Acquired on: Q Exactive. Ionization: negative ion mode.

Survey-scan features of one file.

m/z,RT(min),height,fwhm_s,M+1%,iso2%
75.009,4.13,1.8e7,12,2,-
362.079,4.15,1.6e6,39,-,-
89.025,4.16,1.1e7,7,-,-
363.075,4.16,6.2e6,40,-,-
149.046,4.16,2.1e6,9,-,-
94.981,4.16,1.7e6,7,-,-
161.009,4.18,2.9e6,9,-,-
89.025,4.26,1.8e7,12,-,-
130.931,4.26,3.0e6,37,-,-
99.009,4.26,1.9e6,48,-,-
75.009,4.28,1.3e7,7,-,-
75.009,4.36,8.5e6,9,-,-
71.014,4.36,4.2e6,15,-,-
437.075,4.37,2.0e6,47,-,-
90.028,4.38,7.3e5,33,-,-
117.019,4.40,2.8e7,33,4,1
189.004,4.40,1.9e7,28,7,1
221.031,4.40,1.4e7,34,8,-
379.016,4.40,1.1e7,19,15,3
161.009,4.40,5.9e6,27,6,-
149.046,4.40,4.7e6,36,6,-
389.018,4.40,3.7e6,28,12,2
411.043,4.40,2.9e6,23,17,4
99.009,4.40,2.4e6,19,-,-
407.065,4.40,1.5e6,20,15,-
377.054,4.40,1.4e6,39,17,3
73.030,4.40,1.2e6,41,-,-
388.022,4.40,9.0e5,28,-,-
444.072,4.42,7.5e5,33,-,-
115.004,4.43,2.0e6,16,5,-
89.025,4.45,2.0e7,10,-,-
443.069,4.45,4.8e6,34,-,-
451.055,4.50,7.9e6,25,16,4
421.044,4.50,5.5e6,37,-,-
450.058,4.50,2.0e6,25,-,-
420.048,4.50,1.4e6,33,-,-
174.099,4.53,2.3e6,24,-,-
164.072,4.53,1.3e6,24,10,-
381.032,4.65,1.1e6,40,-,-
395.048,4.65,9.1e5,51,-,-
422.047,4.65,8.5e5,37,-,-
83.014,4.68,3.6e6,37,-,-
129.020,4.73,1.3e7,49,-,-
89.025,4.75,1.1e7,10,-,-
258.062,4.75,6.8e5,30,-,-
409.081,4.77,5.1e6,58,16,4
408.084,4.78,1.3e6,58,-,-
94.981,4.95,2.1e6,34,-,-
129.020,5.00,1.6e7,19,-,-
103.004,5.07,9.2e5,77,-,-
130.088,5.20,4.9e6,22,6,-
137.105,5.20,2.5e6,46,-,-
85.030,5.20,1.6e6,85,-,-
99.009,5.27,2.1e6,49,-,-
94.981,5.27,2.1e6,33,-,-
83.014,5.30,3.1e6,45,-,-
163.025,5.32,3.2e6,18,-,-
390.049,5.45,1.4e6,86,14,-
142.999,5.52,6.8e5,10,-,-
102.020,5.60,8.8e5,9,-,-
130.088,5.62,4.5e6,18,-,-
114.936,5.62,1.1e6,37,-,-
187.025,5.62,6.8e5,30,9,-
147.030,5.70,4.8e6,9,-,-
112.988,5.70,2.4e6,4,-,-
94.981,5.74,1.3e6,27,-,-
117.019,5.77,2.9e6,27,-,-
391.033,5.82,1.2e7,40,13,-
390.037,5.82,3.0e6,37,-,-
373.023,5.82,9.4e5,86,15,-
317.016,5.82,7.1e5,37,-,-
163.025,5.87,7.9e6,31,-,-
413.058,5.87,7.8e6,27,15,4
221.031,5.87,5.9e6,27,-,-
117.019,5.87,3.9e6,15,-,-
189.005,5.87,2.4e6,28,7,-
71.014,5.87,1.9e6,27,-,-
149.046,5.87,1.7e6,28,-,-
381.032,5.87,1.3e6,28,-,-
193.024,5.87,9.6e5,37,-,-
392.048,5.87,8.2e5,25,-,-
366.040,5.87,6.5e5,22,-,-
85.030,5.89,6.2e6,15,-,-
89.025,5.89,3.5e6,43,-,-
599.021,5.89,1.1e6,3,28,-
102.020,5.92,5.2e6,28,-,-
83.014,5.92,2.7e6,10,-,-
191.039,5.92,9.0e5,28,18,-
348.030,5.94,1.8e6,23,-,-
129.020,5.97,6.5e7,35,6,1
175.025,5.97,2.4e6,30,12,-
101.025,5.97,1.7e6,49,-,-
148.033,5.97,8.8e5,30,-,-
173.009,5.99,3.4e7,28,7,1
142.999,5.99,1.7e7,28,6,1
233.031,5.99,1.6e7,37,9,1
347.027,5.99,1.4e7,24,-,-
99.009,5.99,1.4e7,27,-,-
190.036,5.99,1.2e7,30,-,-
111.009,5.99,1.1e7,32,7,1
